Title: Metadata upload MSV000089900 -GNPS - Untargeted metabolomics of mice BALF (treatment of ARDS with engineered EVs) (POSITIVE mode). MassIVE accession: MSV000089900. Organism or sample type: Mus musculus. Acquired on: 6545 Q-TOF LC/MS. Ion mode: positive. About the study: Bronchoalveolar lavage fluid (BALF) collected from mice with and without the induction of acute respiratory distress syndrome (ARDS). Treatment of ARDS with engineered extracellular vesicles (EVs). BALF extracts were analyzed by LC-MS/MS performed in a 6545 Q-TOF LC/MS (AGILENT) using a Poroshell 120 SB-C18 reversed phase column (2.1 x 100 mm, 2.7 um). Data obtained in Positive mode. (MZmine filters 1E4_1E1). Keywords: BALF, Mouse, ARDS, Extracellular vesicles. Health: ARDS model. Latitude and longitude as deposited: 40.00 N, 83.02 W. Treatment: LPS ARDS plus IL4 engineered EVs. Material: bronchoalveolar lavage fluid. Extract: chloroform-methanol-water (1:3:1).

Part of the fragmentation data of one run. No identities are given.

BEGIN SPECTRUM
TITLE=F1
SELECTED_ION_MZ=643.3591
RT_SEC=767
133.084(2.67)
233.140(1.23)
485.297(1.18)
608.586(1.90)
621.986(1.15)
623.388(2.87)
623.700(4.26)
624.051(1.33)
636.670(1.60)
637.126(2.36)
637.219(1.06)
637.323(1.35)
638.028(1.48)
638.061(1.24)
640.336(1.97)
640.643(2.44)
641.290(2.40)
643.359(100.00)
END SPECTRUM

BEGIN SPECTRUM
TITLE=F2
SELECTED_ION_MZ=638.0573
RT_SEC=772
89.059(1.77)
111.865(0.73)
124.079(0.74)
133.087(3.03)
155.101(2.11)
177.115(1.88)
221.136(1.72)
222.136(0.86)
243.152(1.45)
265.170(0.69)
287.185(1.15)
374.722(0.70)
463.793(1.17)
529.315(0.86)
573.348(1.12)
603.036(2.03)
633.821(1.44)
638.057(100.00)
END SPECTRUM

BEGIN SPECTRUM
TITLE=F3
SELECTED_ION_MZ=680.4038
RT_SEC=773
85.028(1.79)
309.192(3.09)
321.837(1.79)
347.152(1.44)
395.218(2.27)
631.377(1.86)
647.503(1.55)
658.717(1.41)
660.055(2.88)
660.726(1.78)
665.361(3.93)
665.689(2.06)
668.709(3.38)
670.892(1.78)
674.119(2.75)
677.775(2.83)
677.864(3.33)
680.399(100.00)
END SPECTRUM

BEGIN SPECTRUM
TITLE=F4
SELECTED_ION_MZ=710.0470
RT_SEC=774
199.098(1.09)
544.660(2.57)
688.388(2.63)
689.051(2.41)
690.833(1.64)
694.138(1.16)
694.714(9.99)
694.774(2.86)
695.043(18.31)
695.374(4.33)
695.696(1.21)
706.077(2.44)
706.679(2.81)
707.537(2.50)
707.895(2.58)
708.219(2.51)
708.538(2.70)
710.050(100.00)
END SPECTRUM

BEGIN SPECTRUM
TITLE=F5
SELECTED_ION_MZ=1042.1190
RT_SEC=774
67.016(0.67)
777.052(0.55)
902.607(0.56)
977.259(0.56)
1012.088(0.91)
1033.529(1.19)
1037.183(0.87)
1038.855(1.12)
1040.330(0.97)
1042.121(100.00)
END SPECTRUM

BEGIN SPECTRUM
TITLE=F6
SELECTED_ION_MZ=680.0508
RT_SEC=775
87.042(1.76)
89.058(2.39)
133.090(3.81)
190.120(2.34)
199.131(2.09)
277.814(2.28)
310.191(1.86)
579.429(3.04)
601.029(2.17)
649.418(2.93)
658.362(3.40)
658.711(2.73)
660.058(5.61)
660.392(4.06)
668.624(3.03)
675.839(2.94)
678.025(3.02)
680.050(100.00)
END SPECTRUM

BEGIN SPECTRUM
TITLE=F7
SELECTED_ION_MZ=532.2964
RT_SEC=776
265.173(1.19)
481.256(1.94)
490.147(1.41)
517.290(1.37)
517.351(2.47)
517.553(5.15)
517.811(1.61)
520.563(2.42)
521.282(7.57)
521.538(1.40)
526.777(1.59)
527.289(3.65)
527.449(1.43)
527.554(2.20)
527.805(1.70)
528.301(2.64)
528.797(1.41)
532.295(100.00)
END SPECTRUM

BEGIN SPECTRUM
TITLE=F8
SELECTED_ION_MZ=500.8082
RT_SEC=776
89.060(5.36)
124.080(1.61)
133.085(3.02)
177.111(2.82)
199.125(1.77)
221.139(7.06)
243.153(8.69)
265.165(1.80)
279.839(2.98)
309.196(3.02)
323.868(4.15)
345.871(1.78)
382.900(1.79)
397.242(1.56)
411.921(2.13)
463.284(2.08)
490.079(2.11)
500.809(100.00)
END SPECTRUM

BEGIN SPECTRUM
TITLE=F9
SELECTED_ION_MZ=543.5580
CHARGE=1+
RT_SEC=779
67.015(9.14)
73.064(3.70)
89.060(33.40)
133.085(11.76)
134.091(3.76)
144.077(10.52)
166.089(5.12)
188.105(6.62)
200.773(3.34)
210.117(5.37)
221.136(3.47)
232.131(3.83)
250.807(3.44)
531.769(3.58)
532.298(5.73)
532.540(4.69)
532.786(5.78)
543.550(100.00)
END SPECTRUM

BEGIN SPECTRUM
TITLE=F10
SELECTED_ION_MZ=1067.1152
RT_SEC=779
1061.764(1.18)
1064.080(1.66)
1067.114(100.00)
END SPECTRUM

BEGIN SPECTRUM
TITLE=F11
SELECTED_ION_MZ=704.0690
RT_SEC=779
73.067(0.92)
133.087(0.67)
313.199(0.98)
345.866(1.62)
451.195(1.30)
689.033(0.69)
700.003(1.63)
701.982(1.60)
704.070(100.00)
END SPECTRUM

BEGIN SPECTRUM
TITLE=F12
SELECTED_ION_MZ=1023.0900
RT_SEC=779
544.021(0.80)
864.587(0.69)
1021.129(0.69)
1021.332(1.16)
1021.402(1.91)
1023.090(100.00)
END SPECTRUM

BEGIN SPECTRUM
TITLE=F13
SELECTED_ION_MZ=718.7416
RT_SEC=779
243.125(1.10)
682.657(1.52)
703.017(1.08)
706.891(0.77)
713.421(1.39)
714.669(1.50)
716.915(1.49)
718.743(100.00)
END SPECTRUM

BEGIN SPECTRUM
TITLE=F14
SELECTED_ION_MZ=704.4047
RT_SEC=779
87.042(1.29)
89.061(1.05)
133.087(2.01)
177.109(0.86)
331.184(0.52)
408.232(0.79)
595.357(0.58)
671.731(0.67)
697.148(0.55)
698.690(0.63)
700.358(1.44)
704.404(100.00)
END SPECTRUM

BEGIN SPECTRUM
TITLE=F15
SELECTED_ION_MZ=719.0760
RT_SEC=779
89.056(0.56)
712.342(1.52)
713.048(0.59)
717.096(0.97)
717.146(0.84)
717.557(1.16)
719.076(100.00)
END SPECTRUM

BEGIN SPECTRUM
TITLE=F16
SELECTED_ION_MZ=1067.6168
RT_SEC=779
1008.882(1.57)
1067.617(100.00)
END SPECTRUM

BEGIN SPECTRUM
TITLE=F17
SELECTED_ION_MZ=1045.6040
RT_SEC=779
721.515(1.87)
946.783(1.19)
1045.605(100.00)
END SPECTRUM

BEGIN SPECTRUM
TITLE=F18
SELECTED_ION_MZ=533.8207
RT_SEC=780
133.087(1.15)
177.113(1.25)
199.099(1.64)
199.125(1.76)
221.136(1.96)
235.795(1.59)
243.153(1.95)
265.165(1.80)
287.182(1.36)
309.198(3.82)
331.209(1.71)
353.221(2.66)
367.898(1.27)
426.923(1.61)
463.292(1.51)
522.818(1.30)
526.684(1.27)
533.823(100.00)
END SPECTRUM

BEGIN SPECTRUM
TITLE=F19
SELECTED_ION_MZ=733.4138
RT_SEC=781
634.084(0.62)
722.326(1.19)
729.381(1.22)
731.477(1.21)
733.416(100.00)
END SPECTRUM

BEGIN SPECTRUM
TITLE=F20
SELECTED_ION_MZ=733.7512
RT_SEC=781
276.153(0.97)
406.384(0.76)
683.184(0.53)
689.729(1.35)
695.034(0.57)
696.561(0.50)
710.704(1.29)
712.065(0.76)
722.678(0.92)
725.318(1.33)
728.029(1.31)
730.393(1.33)
732.197(1.34)
733.749(100.00)
END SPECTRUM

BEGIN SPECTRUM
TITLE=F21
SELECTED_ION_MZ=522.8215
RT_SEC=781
133.085(1.46)
177.113(3.39)
199.123(2.90)
212.135(1.73)
221.140(2.12)
221.156(2.14)
243.153(2.05)
265.167(4.60)
279.832(1.93)
287.181(3.83)
309.194(3.09)
323.868(1.73)
324.210(1.38)
342.210(1.90)
386.972(1.46)
411.926(2.00)
485.289(1.39)
522.820(100.00)
END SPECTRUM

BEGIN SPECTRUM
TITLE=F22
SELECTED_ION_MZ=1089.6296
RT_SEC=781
1080.581(1.38)
1089.629(100.00)
END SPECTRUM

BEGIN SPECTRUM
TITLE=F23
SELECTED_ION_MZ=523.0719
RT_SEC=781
89.059(2.41)
133.086(8.94)
177.111(5.53)
221.137(7.50)
252.168(2.56)
265.164(5.62)
287.165(1.60)
320.186(2.03)
323.863(2.73)
353.887(1.85)
396.231(1.81)
397.249(2.69)
441.272(4.08)
455.944(2.01)
485.289(2.39)
500.293(1.57)
512.294(1.52)
523.070(100.00)
END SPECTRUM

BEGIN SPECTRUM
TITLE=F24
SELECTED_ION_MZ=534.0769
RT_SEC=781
73.063(1.47)
89.061(1.10)
102.066(1.69)
124.083(1.61)
133.085(2.68)
177.109(1.32)
190.120(2.03)
221.139(4.43)
243.154(5.99)
265.166(4.13)
287.179(2.35)
331.703(1.09)
355.242(1.43)
388.946(1.13)
441.271(2.80)
470.957(2.00)
485.955(1.23)
534.077(100.00)
END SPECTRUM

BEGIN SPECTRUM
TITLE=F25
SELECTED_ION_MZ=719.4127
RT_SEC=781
113.063(1.18)
221.105(0.94)
287.168(1.30)
684.029(0.93)
687.013(1.92)
693.967(1.06)
697.729(0.98)
699.325(0.97)
715.585(1.89)
715.959(1.36)
717.446(2.07)
719.412(100.00)
END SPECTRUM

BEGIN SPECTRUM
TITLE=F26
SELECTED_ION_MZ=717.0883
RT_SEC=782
133.083(1.49)
166.082(0.81)
210.121(2.07)
579.417(2.13)
580.804(0.96)
654.093(0.66)
697.405(2.39)
697.728(0.70)
702.428(0.55)
705.094(2.18)
705.185(0.52)
711.036(0.71)
712.074(1.16)
712.139(1.06)
712.336(2.13)
713.847(2.19)
714.532(2.17)
717.089(100.00)
END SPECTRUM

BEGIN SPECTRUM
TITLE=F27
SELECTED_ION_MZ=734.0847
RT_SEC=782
201.127(1.19)
304.805(1.45)
668.740(1.17)
696.397(1.37)
703.724(1.29)
729.949(2.03)
730.292(1.84)
730.343(1.41)
731.165(1.87)
731.905(1.78)
731.957(0.79)
734.087(100.00)
END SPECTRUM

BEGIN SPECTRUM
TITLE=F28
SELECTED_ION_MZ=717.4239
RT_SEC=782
144.080(1.62)
595.735(2.43)
632.885(2.46)
651.336(1.24)
702.719(1.67)
708.371(2.50)
709.516(2.46)
711.420(1.73)
711.740(1.71)
712.152(2.44)
713.199(2.48)
714.702(2.51)
714.943(2.44)
715.205(2.70)
715.265(3.49)
715.596(2.41)
715.687(2.98)
717.424(100.00)
END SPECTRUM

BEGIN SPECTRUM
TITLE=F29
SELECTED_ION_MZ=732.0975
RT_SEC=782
177.112(1.31)
309.182(0.75)
508.024(0.99)
585.595(2.19)
617.117(0.65)
653.835(1.16)
654.324(1.53)
706.572(0.72)
711.738(1.26)
724.730(0.55)
726.042(0.82)
726.431(0.68)
726.757(1.25)
729.072(2.19)
729.832(0.77)
730.123(2.23)
730.328(2.36)
732.099(100.00)
END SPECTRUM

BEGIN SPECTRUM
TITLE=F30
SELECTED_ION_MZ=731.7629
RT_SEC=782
89.057(1.32)
95.048(1.56)
691.883(1.91)
696.746(0.86)
711.414(0.80)
712.928(1.03)
713.805(1.06)
715.713(0.74)
721.261(1.94)
725.194(1.91)
727.011(2.01)
727.119(0.66)
727.993(1.99)
728.089(2.22)
728.349(1.08)
728.836(1.84)
729.703(1.93)
731.762(100.00)
END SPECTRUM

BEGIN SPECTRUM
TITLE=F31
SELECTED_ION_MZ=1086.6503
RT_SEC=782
159.106(1.81)
1081.922(2.35)
1084.145(1.14)
1086.650(100.00)
END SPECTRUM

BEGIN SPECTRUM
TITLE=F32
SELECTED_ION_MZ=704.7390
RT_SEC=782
133.086(2.86)
144.073(2.55)
204.827(1.62)
331.190(1.74)
408.681(0.99)
606.761(1.72)
639.383(1.67)
665.289(2.74)
671.585(2.71)
673.620(2.74)
684.579(2.70)
685.621(1.02)
689.380(2.05)
689.721(1.92)
696.023(1.90)
699.176(2.76)
702.362(1.23)
704.738(100.00)
END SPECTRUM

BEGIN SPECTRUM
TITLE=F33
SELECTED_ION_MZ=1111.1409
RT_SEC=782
676.743(1.01)
1079.620(0.63)
1105.832(1.02)
1107.354(0.65)
1109.295(1.59)
1111.139(100.00)
END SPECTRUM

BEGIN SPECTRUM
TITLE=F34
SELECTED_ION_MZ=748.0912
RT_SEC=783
222.122(0.79)
507.738(0.88)
637.607(0.92)
638.767(1.51)
659.366(0.50)
726.468(1.55)
728.268(0.64)
730.231(0.80)
732.724(0.85)
733.398(1.01)
738.981(1.21)
740.758(1.09)
741.855(1.52)
743.306(1.56)
745.289(1.52)
745.387(3.05)
748.091(100.00)
END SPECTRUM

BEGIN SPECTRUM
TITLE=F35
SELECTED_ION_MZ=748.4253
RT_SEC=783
144.005(0.72)
495.953(0.51)
695.060(0.67)
733.414(1.08)
733.732(0.66)
733.981(1.20)
735.075(0.50)
737.412(1.22)
740.899(0.90)
741.620(1.21)
742.002(1.17)
745.754(1.19)
745.815(0.64)
745.895(0.64)
746.093(1.18)
746.192(1.29)
746.300(1.43)
748.426(100.00)
END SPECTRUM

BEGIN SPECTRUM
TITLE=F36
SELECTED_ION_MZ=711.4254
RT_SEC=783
89.057(1.51)
117.091(1.60)
133.084(2.04)
177.113(4.71)
232.129(1.93)
234.145(2.64)
243.147(4.28)
265.166(1.85)
309.186(1.53)
441.262(1.76)
588.665(2.28)
683.901(1.65)
693.616(3.07)
706.645(3.08)
706.984(1.53)
708.506(3.10)
709.536(3.07)
711.426(100.00)
END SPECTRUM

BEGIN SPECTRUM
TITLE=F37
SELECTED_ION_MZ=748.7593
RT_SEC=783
623.874(0.83)
718.433(1.55)
725.151(0.95)
742.883(1.20)
742.983(1.56)
743.426(1.51)
743.893(0.97)
744.541(0.75)
745.919(1.53)
746.324(1.67)
746.490(1.49)
748.761(100.00)
END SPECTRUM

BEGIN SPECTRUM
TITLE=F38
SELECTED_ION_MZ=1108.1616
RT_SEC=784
133.083(1.06)
604.159(0.52)
607.082(1.23)
964.187(1.25)
980.598(0.65)
1072.154(0.63)
1104.351(1.46)
1108.158(100.00)
END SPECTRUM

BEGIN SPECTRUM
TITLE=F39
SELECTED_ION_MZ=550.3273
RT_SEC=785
133.087(3.44)
155.096(1.70)
177.113(3.65)
243.148(2.49)
257.815(3.23)
364.205(2.48)
375.889(2.21)
389.901(2.10)
446.914(2.30)
471.290(2.64)
484.984(1.49)
493.284(2.32)
504.314(1.75)
514.059(1.85)
538.294(1.62)
545.078(3.88)
545.309(2.23)
550.326(100.00)
END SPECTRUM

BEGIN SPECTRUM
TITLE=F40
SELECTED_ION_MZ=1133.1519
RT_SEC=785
822.841(0.53)
941.262(0.84)
1095.325(0.71)
1131.096(0.55)
1133.154(100.00)
END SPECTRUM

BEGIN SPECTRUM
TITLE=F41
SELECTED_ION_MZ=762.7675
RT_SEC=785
606.512(0.57)
666.143(1.11)
682.236(1.63)
706.160(1.66)
741.090(0.66)
741.735(1.51)
756.440(0.93)
757.687(1.67)
758.543(1.66)
760.113(1.70)
761.182(1.30)
761.249(1.38)
762.766(100.00)
END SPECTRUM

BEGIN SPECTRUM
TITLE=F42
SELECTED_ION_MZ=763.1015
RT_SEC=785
722.799(0.75)
727.247(0.66)
739.096(0.54)
753.701(1.39)
759.376(1.64)
759.545(1.91)
760.224(1.49)
760.540(1.80)
761.271(1.82)
761.350(1.99)
761.497(2.01)
763.103(100.00)
END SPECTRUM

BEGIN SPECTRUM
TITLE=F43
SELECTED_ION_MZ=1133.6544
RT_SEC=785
1128.949(1.29)
1129.656(3.56)
1132.071(0.90)
1133.655(100.00)
END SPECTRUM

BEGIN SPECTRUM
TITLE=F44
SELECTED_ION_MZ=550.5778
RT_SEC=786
161.118(1.96)
221.139(2.94)
243.156(3.37)
265.160(2.46)
276.152(1.69)
280.184(2.79)
309.195(3.91)
320.184(1.55)
331.199(1.66)
345.868(1.90)
346.199(2.14)
353.214(1.85)
380.714(1.36)
449.269(2.12)
489.486(2.45)
517.283(2.22)
519.790(1.57)
550.576(100.00)
END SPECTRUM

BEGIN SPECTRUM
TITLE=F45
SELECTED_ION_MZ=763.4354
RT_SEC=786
104.873(1.12)
742.559(1.66)
744.106(1.66)
746.318(1.70)
753.695(1.20)
756.355(1.70)
759.337(1.67)
760.288(1.63)
761.666(1.69)
761.907(5.06)
763.435(100.00)
END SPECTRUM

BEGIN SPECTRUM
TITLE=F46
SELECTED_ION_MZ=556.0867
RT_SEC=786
133.086(2.01)
180.131(1.20)
213.794(1.54)
243.155(2.04)
265.165(3.20)
323.869(1.93)
353.216(1.69)
397.247(1.89)
441.274(1.27)
455.929(1.81)
470.936(1.27)
499.973(1.20)
529.638(1.31)
534.816(1.53)
544.343(1.25)
546.295(1.97)
552.886(1.30)
556.086(100.00)
END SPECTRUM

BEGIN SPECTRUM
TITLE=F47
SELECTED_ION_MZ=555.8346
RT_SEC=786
67.016(1.46)
111.075(1.81)
144.077(1.54)
199.125(1.34)
221.140(3.19)
265.165(4.35)
287.183(1.37)
298.178(2.18)
310.203(1.76)
331.705(1.59)
353.217(1.78)
412.252(1.45)
455.945(1.94)
499.971(3.85)
534.090(1.62)
550.831(4.10)
551.317(2.15)
555.834(100.00)
END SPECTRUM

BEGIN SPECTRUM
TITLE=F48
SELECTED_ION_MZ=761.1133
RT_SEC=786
166.093(1.13)
500.959(1.38)
636.168(1.27)
729.704(1.27)
738.550(1.99)
745.488(2.26)
753.066(1.79)
755.428(0.98)
756.094(1.21)
757.164(2.11)
757.706(1.87)
757.989(2.07)
758.128(2.07)
758.251(2.43)
758.404(1.26)
758.477(2.04)
758.822(2.81)
761.114(100.00)
END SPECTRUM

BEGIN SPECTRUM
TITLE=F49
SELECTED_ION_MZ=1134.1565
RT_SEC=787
276.070(1.96)
1119.042(2.01)
1123.798(1.57)
1127.994(1.23)
1134.156(100.00)
END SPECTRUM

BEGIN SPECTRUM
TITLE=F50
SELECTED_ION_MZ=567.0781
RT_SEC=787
89.061(1.95)
133.088(1.18)
155.101(2.38)
221.137(1.63)
243.136(1.29)
320.207(2.48)
323.852(1.59)
353.285(1.77)
433.761(1.32)
499.967(1.29)
531.603(1.84)
536.848(1.50)
537.259(1.88)
540.562(1.79)
544.675(1.56)
555.810(2.32)
559.012(1.98)
567.082(100.00)
END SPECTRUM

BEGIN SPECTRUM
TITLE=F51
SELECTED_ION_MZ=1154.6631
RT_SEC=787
906.208(1.66)
954.019(0.51)
1118.162(0.52)
1146.921(0.95)
1148.005(0.58)
1151.258(1.68)
1151.497(1.81)
1154.664(100.00)
END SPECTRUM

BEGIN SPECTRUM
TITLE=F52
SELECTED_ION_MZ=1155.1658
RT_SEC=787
99.957(0.56)
1151.683(1.87)
1152.130(1.93)
1153.228(1.04)
1153.500(1.44)
1155.163(100.00)
END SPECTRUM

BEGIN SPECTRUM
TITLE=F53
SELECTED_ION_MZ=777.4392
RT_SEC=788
117.089(1.42)
368.207(1.21)
687.379(1.65)
750.031(1.49)
762.760(0.97)
765.548(1.37)
769.469(1.17)
769.934(1.66)
771.389(1.59)
773.125(1.58)
773.285(1.66)
773.554(1.70)
774.640(1.62)
774.724(2.96)
774.936(1.63)
775.124(1.83)
775.214(1.76)
777.442(100.00)
END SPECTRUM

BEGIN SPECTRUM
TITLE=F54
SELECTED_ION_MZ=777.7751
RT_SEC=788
638.631(1.52)
658.695(1.35)
725.499(1.45)
726.053(1.33)
759.187(0.97)
764.754(1.41)
767.193(1.43)
772.169(1.23)
772.594(1.46)
773.885(1.97)
774.386(1.60)
774.563(1.63)
775.018(2.56)
775.842(2.89)
775.926(1.26)
775.975(1.94)
776.146(1.60)
777.776(100.00)
END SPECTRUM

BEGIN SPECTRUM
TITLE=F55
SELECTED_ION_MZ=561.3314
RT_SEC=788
73.063(4.03)
133.086(1.61)
155.097(2.51)
232.132(2.48)
265.159(1.40)
331.204(2.38)
397.241(2.85)
409.885(1.96)
477.929(2.55)
484.249(2.17)
507.303(3.66)
526.082(2.78)
553.105(3.58)
553.170(1.41)
556.052(2.07)
556.099(2.39)
557.084(1.49)
561.333(100.00)
END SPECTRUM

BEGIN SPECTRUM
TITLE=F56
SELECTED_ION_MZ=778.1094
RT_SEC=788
471.942(1.27)
478.890(1.68)
538.003(1.06)
594.911(1.00)
666.135(2.02)
696.972(1.25)
706.395(1.52)
720.280(2.22)
763.764(1.31)
763.803(1.10)
767.250(1.01)
771.399(2.17)
772.743(2.18)
774.575(2.27)
774.724(2.62)
775.602(2.21)
776.247(2.20)
778.111(100.00)
END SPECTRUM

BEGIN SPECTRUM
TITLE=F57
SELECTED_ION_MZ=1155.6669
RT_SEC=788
876.465(2.06)
1152.830(0.87)
1153.366(2.08)
1154.026(1.92)
1154.097(0.81)
1155.668(100.00)
END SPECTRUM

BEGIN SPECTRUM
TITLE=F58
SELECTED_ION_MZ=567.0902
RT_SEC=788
89.059(3.22)
133.086(2.37)
177.115(1.96)
221.138(4.25)
243.155(3.58)
265.162(2.34)
287.175(1.68)
309.197(1.78)
324.202(2.40)
353.219(3.49)
371.228(1.66)
396.728(1.21)
419.265(1.07)
455.269(1.60)
485.295(2.26)
533.819(1.22)
552.347(1.48)
567.088(100.00)
END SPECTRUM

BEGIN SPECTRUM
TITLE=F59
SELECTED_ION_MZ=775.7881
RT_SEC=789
468.550(1.47)
600.607(2.05)
734.698(1.82)
753.414(1.40)
755.446(1.44)
760.740(1.34)
763.489(2.29)
770.581(2.25)
772.336(2.34)
772.733(2.35)
772.878(2.35)
772.929(3.05)
773.143(1.74)
773.187(1.81)
773.958(2.32)
774.020(3.04)
774.085(3.27)
775.789(100.00)
END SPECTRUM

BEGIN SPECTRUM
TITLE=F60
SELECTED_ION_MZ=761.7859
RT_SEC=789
73.066(3.38)
89.060(1.65)
265.144(2.66)
309.191(2.10)
368.208(3.50)
397.245(2.21)
683.107(3.02)
747.031(3.06)
748.007(3.88)
749.107(2.22)
755.768(2.90)
758.862(1.83)
759.061(3.92)
759.271(4.32)
759.326(5.65)
759.489(4.12)
759.856(3.83)
761.786(100.00)
END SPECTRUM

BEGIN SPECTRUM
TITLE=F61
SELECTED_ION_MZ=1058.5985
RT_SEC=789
227.100(1.79)
795.428(0.55)
980.675(1.81)
981.264(1.50)
1045.291(0.75)
1048.860(1.83)
1050.525(1.18)
1054.680(3.59)
1055.188(1.68)
1055.745(2.64)
1057.046(3.45)
1058.597(100.00)
END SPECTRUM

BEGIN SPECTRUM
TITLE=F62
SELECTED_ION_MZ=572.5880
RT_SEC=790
73.065(2.11)
102.071(3.21)
115.076(2.37)
133.086(4.06)
177.111(3.11)
199.127(2.99)
253.117(3.08)
265.135(1.29)
331.705(1.61)
338.860(3.08)
345.872(3.10)
458.012(2.36)
508.309(1.64)
549.058(1.78)
563.756(1.35)
567.828(3.60)
570.674(3.23)
572.588(100.00)
END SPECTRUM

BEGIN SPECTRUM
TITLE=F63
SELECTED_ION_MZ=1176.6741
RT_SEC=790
669.426(0.76)
917.440(0.59)
1081.575(0.97)
1154.143(0.88)
1172.994(0.50)
1173.320(0.59)
1176.676(100.00)
END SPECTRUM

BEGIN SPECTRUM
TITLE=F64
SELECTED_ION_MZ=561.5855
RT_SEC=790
89.060(2.64)
117.090(2.05)
133.087(2.70)
146.092(6.53)
188.828(3.08)
221.138(2.02)
257.813(2.80)
263.163(1.98)
331.201(2.57)
353.220(2.52)
408.235(1.87)
410.452(3.43)
485.257(2.34)
528.822(3.26)
529.028(2.02)
555.311(3.63)
556.585(3.14)
561.585(100.00)
END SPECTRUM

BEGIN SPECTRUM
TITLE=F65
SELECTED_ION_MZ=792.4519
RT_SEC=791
201.153(0.70)
473.378(0.92)
495.302(0.62)
679.736(0.71)
763.464(1.27)
764.971(2.06)
778.370(1.37)
785.686(2.11)
786.005(2.16)
786.106(0.92)
786.220(0.73)
789.503(2.06)
790.563(2.52)
792.451(100.00)
END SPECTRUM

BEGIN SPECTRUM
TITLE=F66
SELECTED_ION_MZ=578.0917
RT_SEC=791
124.080(2.40)
133.090(2.54)
177.112(2.98)
199.127(2.91)
243.150(1.61)
265.166(4.29)
331.205(1.61)
342.218(2.99)
353.220(2.06)
398.345(2.85)
419.249(1.65)
456.276(3.00)
515.305(2.93)
536.624(1.77)
545.583(2.96)
549.917(1.95)
576.498(2.37)
578.093(100.00)
END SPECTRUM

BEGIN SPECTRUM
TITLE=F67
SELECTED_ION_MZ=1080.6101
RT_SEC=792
198.230(0.72)
961.360(1.04)
1025.604(3.58)
1069.572(3.45)
1069.651(0.68)
1073.900(1.66)
1075.337(3.43)
1077.178(0.51)
1077.954(3.61)
1078.341(1.40)
1078.522(2.37)
1079.052(1.01)
1080.607(100.00)
END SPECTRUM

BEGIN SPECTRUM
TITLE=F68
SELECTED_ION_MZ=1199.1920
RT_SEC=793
709.812(0.56)
973.787(0.50)
1127.507(1.68)
1135.090(0.68)
1192.941(1.70)
1195.405(2.12)
1196.035(1.29)
1196.748(1.98)
1197.376(0.66)
1197.434(1.56)
1199.193(100.00)
END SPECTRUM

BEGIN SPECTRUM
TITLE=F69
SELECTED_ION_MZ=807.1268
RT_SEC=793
497.237(1.10)
666.403(1.54)
740.992(1.50)
798.007(1.64)
798.369(1.50)
799.829(1.81)
801.296(1.85)
802.579(0.56)
803.229(1.82)
804.593(4.33)
804.898(0.83)
805.056(2.11)
805.432(2.04)
807.125(100.00)
END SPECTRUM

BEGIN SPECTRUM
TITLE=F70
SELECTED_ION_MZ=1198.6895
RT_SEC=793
257.141(0.54)
936.794(2.68)
1024.914(3.07)
1035.480(0.56)
1036.261(2.14)
1145.673(0.97)
1188.513(3.07)
1194.289(3.06)
1194.406(0.55)
1194.647(3.08)
1195.612(2.91)
1196.383(3.09)
1198.690(100.00)
END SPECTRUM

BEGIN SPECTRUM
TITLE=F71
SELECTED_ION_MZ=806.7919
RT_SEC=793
263.169(1.00)
516.079(0.82)
637.441(1.48)
754.524(0.91)
756.805(2.13)
761.829(1.05)
776.456(2.30)
778.395(0.89)
792.853(2.12)
793.512(0.91)
796.005(2.11)
801.182(1.17)
803.820(2.14)
804.505(2.16)
804.610(2.18)
804.981(2.25)
805.106(2.86)
806.792(100.00)
END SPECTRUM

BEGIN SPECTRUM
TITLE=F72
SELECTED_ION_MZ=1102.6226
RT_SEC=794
627.896(0.88)
670.336(0.58)
804.140(1.61)
1027.510(1.29)
1051.361(1.32)
1078.364(0.70)
1080.199(3.47)
1094.200(3.60)
1097.325(3.56)
1097.459(0.64)
1098.445(0.55)
1100.822(0.51)
1102.623(100.00)
END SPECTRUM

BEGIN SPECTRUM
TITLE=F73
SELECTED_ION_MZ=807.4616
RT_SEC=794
711.022(1.28)
742.758(0.82)
751.615(1.39)
792.118(0.93)
792.451(1.53)
796.330(2.35)
798.541(2.35)
800.788(0.74)
802.932(2.13)
803.930(2.45)
804.237(1.76)
804.728(4.72)
804.804(4.07)
804.907(2.93)
805.207(2.20)
805.499(2.41)
805.896(2.37)
807.462(100.00)
END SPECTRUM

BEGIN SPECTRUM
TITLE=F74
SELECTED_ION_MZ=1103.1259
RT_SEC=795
111.902(0.73)
859.554(0.59)
918.402(2.01)
941.826(0.67)
971.287(0.64)
975.314(0.71)
981.016(1.13)
981.688(3.43)
1060.635(0.83)
1086.640(1.22)
1091.935(3.97)
1092.079(0.62)
1099.577(2.16)
1100.766(0.80)
1101.561(0.82)
1103.125(100.00)
END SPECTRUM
